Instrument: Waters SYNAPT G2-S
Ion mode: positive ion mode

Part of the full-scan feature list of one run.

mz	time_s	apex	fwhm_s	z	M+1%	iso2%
205.122	130	9.0e2	25	-	-	-
187.126	130	8.3e2	49	-	-	-
121.065	135	1.2e3	66	-	-	-
174.055	138	1.3e3	61	-	-	-
187.110	142	1.2e3	24	-	-	-
209.154	142	9.6e2	45	-	-	-
353.157	142	8.6e2	29	-	-	-
290.141	142	8.1e2	34	-	-	-
351.144	142	6.8e2	24	-	-	-
211.132	142	5.5e2	29	-	-	-
235.096	147	9.3e2	65	-	-	-
170.096	147	8.2e2	70	-	-	-
335.159	150	1.2e3	25	-	-	-
251.091	150	1.1e3	32	-	-	-
191.143	150	8.8e2	20	-	-	-
429.171	150	7.4e2	24	-	-	-
249.146	150	6.4e2	28	-	-	-
453.173	150	5.2e2	42	-	-	-
260.129	155	7.9e2	25	-	-	-
383.102	155	6.6e2	40	-	-	-
257.082	155	5.9e2	42	-	-	-
250.108	158	1.1e3	37	-	-	-
305.102	158	7.3e2	25	-	-	-
301.074	158	5.3e2	61	-	-	-
259.096	158	4.9e2	28	-	-	-
139.112	158	4.5e2	25	-	-	-
238.106	163	1.2e3	40	-	-	-
211.094	163	1.2e3	49	-	-	-
195.101	163	9.8e2	40	-	-	-
189.128	163	8.7e2	28	-	-	-
226.152	163	7.4e2	129	-	-	-
275.090	163	7.0e2	20	-	-	-
161.132	163	6.2e2	40	-	-	-
197.080	167	1.2e3	20	-	-	-
201.956	167	9.0e2	20	-	-	-
219.174	167	7.8e2	41	-	-	-
306.135	167	6.9e2	40	-	-	-
307.115	170	1.1e3	69	-	-	-
479.119	175	9.2e2	28	-	-	-
233.078	175	8.3e2	28	-	-	-
100.957	175	7.1e2	113	-	-	-
179.066	175	4.7e2	37	-	-	-
116.976	175	2.6e2	28	-	-	-
175.148	178	1.2e3	28	-	-	-
201.164	178	5.4e2	48	-	-	-
323.147	178	4.4e2	35	-	-	-
467.151	183	9.1e2	25	-	-	-
311.184	183	8.4e2	17	-	-	-
253.141	183	7.3e2	72	-	-	-
469.167	183	7.2e2	35	-	-	-
140.068	183	6.5e2	88	-	-	-
231.101	183	5.6e2	60	-	-	-
229.087	183	4.7e2	37	-	-	-
405.116	187	1.2e3	20	-	-	-
116.071	187	3.6e2	33	-	-	-
283.112	187	3.3e2	25	-	-	-
138.989	187	3.0e2	68	-	-	-
123.117	192	6.8e2	113	-	-	-
337.161	192	6.8e2	33	-	-	-
235.132	192	6.0e2	48	-	-	-
133.064	192	4.1e2	77	-	-	-
398.065	195	1.3e3	33	-	-	-
389.116	195	1.2e3	28	-	-	-
141.959	195	1.2e3	130	-	-	-
173.132	195	1.1e3	28	-	-	-
109.101	195	1.1e3	60	-	-	-
409.147	195	7.8e2	40	-	-	-
191.940	195	4.1e2	72	-	-	-
209.938	195	4.0e2	72	-	-	-
126.971	198	1.2e3	117	-	-	-
295.093	198	1.0e3	28	-	-	-
158.961	198	5.9e2	113	-	-	-
195.065	198	5.8e2	23	-	-	-
236.938	198	5.7e2	77	-	-	-
409.142	198	5.4e2	35	-	-	-
124.956	198	5.0e2	93	-	-	-
143.085	198	4.7e2	57	-	-	-
144.992	203	8.1e2	113	-	-	-
115.965	203	7.7e2	90	-	-	-
247.094	203	6.0e2	25	-	-	-
136.931	203	5.7e2	72	-	-	-
293.134	203	4.8e2	36	-	-	-
167.917	203	3.8e2	80	-	-	-
250.111	207	1.2e3	28	-	-	-
139.988	207	1.1e3	129	-	-	-
114.971	207	7.9e2	78	-	-	-
287.145	207	7.4e2	36	-	-	-
117.935	207	6.1e2	97	-	-	-
226.150	207	4.6e2	28	-	-	-
313.075	207	4.0e2	68	-	-	-
231.062	207	3.8e2	25	-	-	-
181.933	207	3.8e2	60	-	-	-
159.956	211	1.1e3	93	-	-	-
190.933	211	8.2e2	65	-	-	-
309.166	211	7.9e2	33	-	-	-
151.922	211	6.6e2	81	-	-	-
192.948	211	4.4e2	85	-	-	-
233.153	215	9.4e2	28	-	-	-
287.094	215	7.6e2	28	-	-	-
179.107	215	5.0e2	28	-	-	-
